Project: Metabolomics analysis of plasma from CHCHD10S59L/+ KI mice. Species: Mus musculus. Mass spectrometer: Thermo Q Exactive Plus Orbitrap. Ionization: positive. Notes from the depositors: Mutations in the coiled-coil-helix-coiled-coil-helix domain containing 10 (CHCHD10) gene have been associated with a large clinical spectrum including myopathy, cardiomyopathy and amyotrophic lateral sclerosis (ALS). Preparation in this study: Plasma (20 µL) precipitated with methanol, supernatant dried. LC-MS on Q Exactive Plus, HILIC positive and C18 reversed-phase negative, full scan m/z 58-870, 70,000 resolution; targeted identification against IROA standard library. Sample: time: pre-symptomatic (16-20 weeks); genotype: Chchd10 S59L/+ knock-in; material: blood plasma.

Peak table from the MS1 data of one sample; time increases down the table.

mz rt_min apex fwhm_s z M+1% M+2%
812.545 7.55 2.4e6 7 - - -
162.050 7.55 1.1e6 8 - - -
804.540 7.55 1.0e6 10 1 45 -
294.155 7.55 7.5e5 41 - - -
806.556 7.55 5.8e5 12 - - -
830.520 7.55 5.5e5 7 1 38 -
650.478 7.55 3.6e5 3 1 42 -
73.085 7.56 2.4e6 7 1 2 -
832.572 7.56 4.8e5 11 1 45 -
750.604 7.56 4.0e5 3 - - -
86.061 7.57 6.2e5 4 - - -
404.298 7.57 4.3e5 7 - - -
96.081 7.57 4.0e5 7 - - -
813.549 7.58 1.2e6 7 - - -
793.572 7.58 5.3e5 7 1 18 -
803.530 7.58 4.8e5 8 - - -
386.779 7.58 4.2e5 6 - - -
496.318 7.60 4.4e5 3 1 34 -
720.484 7.61 6.6e5 7 - - -
154.098 7.63 1.1e6 6 1 9 -
567.239 7.63 8.9e5 7 - - -
86.097 7.65 1.6e6 7 1 7 -
712.457 7.65 3.8e5 4 1 47 -
746.499 7.65 5.8e5 4 1 45 -
112.076 7.67 6.2e5 3 - - -
714.472 7.68 4.5e5 5 - - -
732.484 7.68 4.2e5 8 1 56 -
622.446 7.69 6.2e5 5 1 36 -
74.024 7.69 3.6e5 6 - - -
692.452 7.70 5.7e5 6 1 39 9
716.488 7.72 4.4e5 6 1 40 -
219.015 7.72 3.4e5 9 - - -
500.290 7.72 7.2e5 4 - - -
462.334 7.73 8.5e5 4 1 29 5
828.544 7.74 1.1e6 6 1 44 -
484.316 7.74 9.9e5 5 1 27 -
84.082 7.74 5.4e5 7 - - -
709.487 7.74 4.8e5 4 1 24 -
708.483 7.75 1.1e6 5 - - -
160.080 7.75 4.1e5 9 - - -
704.488 7.77 7.6e5 5 1 42 -
702.473 7.77 4.4e5 9 1 44 -
112.076 7.79 6.1e5 11 - - -
718.468 7.81 1.1e6 5 1 39 -
374.209 7.81 5.6e5 5 - - -
678.436 7.81 4.3e5 5 1 33 -
374.281 7.81 3.8e5 5 - - -
686.442 7.83 6.5e5 5 1 46 -
282.120 7.84 2.2e6 6 1 12 -
704.452 7.84 1.0e6 6 1 40 -
114.092 7.85 5.0e5 31 - - -
240.102 7.86 9.0e5 5 1 17 -
806.557 7.87 6.7e5 6 1 46 -
688.457 7.88 8.2e5 6 - - -
112.076 7.88 5.6e5 2 - - -
123.056 7.89 4.1e5 7 - - -
690.473 7.90 1.1e6 5 - - -
144.982 7.90 5.5e5 20 - - -
689.461 7.90 3.5e5 6 - - -
680.479 7.91 5.7e5 5 - - -
706.467 7.91 3.9e5 6 1 46 -
691.476 7.92 4.7e5 5 - - -
680.452 7.92 2.6e6 5 1 38 9
700.456 7.92 1.1e6 6 1 36 -
716.428 7.92 7.0e5 6 - - -
702.434 7.92 3.6e5 5 1 38 -
83.061 7.94 1.2e6 36 - - -
144.982 7.96 6.2e5 9 - - -
674.442 7.98 7.7e5 6 1 39 -
172.095 7.98 5.5e5 21 - - -
216.121 7.98 3.6e5 4 - - -
74.097 7.99 1.1e6 38 - - -
114.092 7.99 4.3e5 1 - - -
200.090 7.99 4.0e5 21 1 13 -
194.139 7.99 9.8e5 3 - - -
60.082 8.00 6.8e5 1 - - -
88.076 8.00 1.7e6 49 - - -
86.061 8.00 1.1e6 9 - - -
58.066 8.01 7.6e5 1 - - -
106.087 8.01 1.8e6 143 - - -
716.454 8.01 7.5e5 6 1 41 21
104.079 8.02 1.5e6 1 - - -
104.135 8.03 1.6e6 2 - - -
58.066 8.04 1.8e6 2 - - -
61.041 8.05 6.2e5 10 - - -
319.150 8.06 4.5e5 2 - - -
58.066 8.06 2.5e6 2 1 5 -
243.184 8.06 7.4e5 5 - - -
59.074 8.06 6.1e5 3 - - -
88.076 8.07 1.4e6 2 - - -
203.082 8.08 6.2e5 9 - - -
86.061 8.08 9.0e5 7 - - -
207.207 8.08 5.4e5 4 - - -
59.074 8.10 6.3e5 4 - - -
141.959 8.11 6.6e5 51 - - -
105.100 8.11 3.4e5 1 - - -
88.076 8.12 1.3e6 2 - - -
694.468 8.12 1.3e6 4 1 40 -
689.401 8.12 5.1e5 5 - - -
73.029 8.12 3.4e5 9 - - -
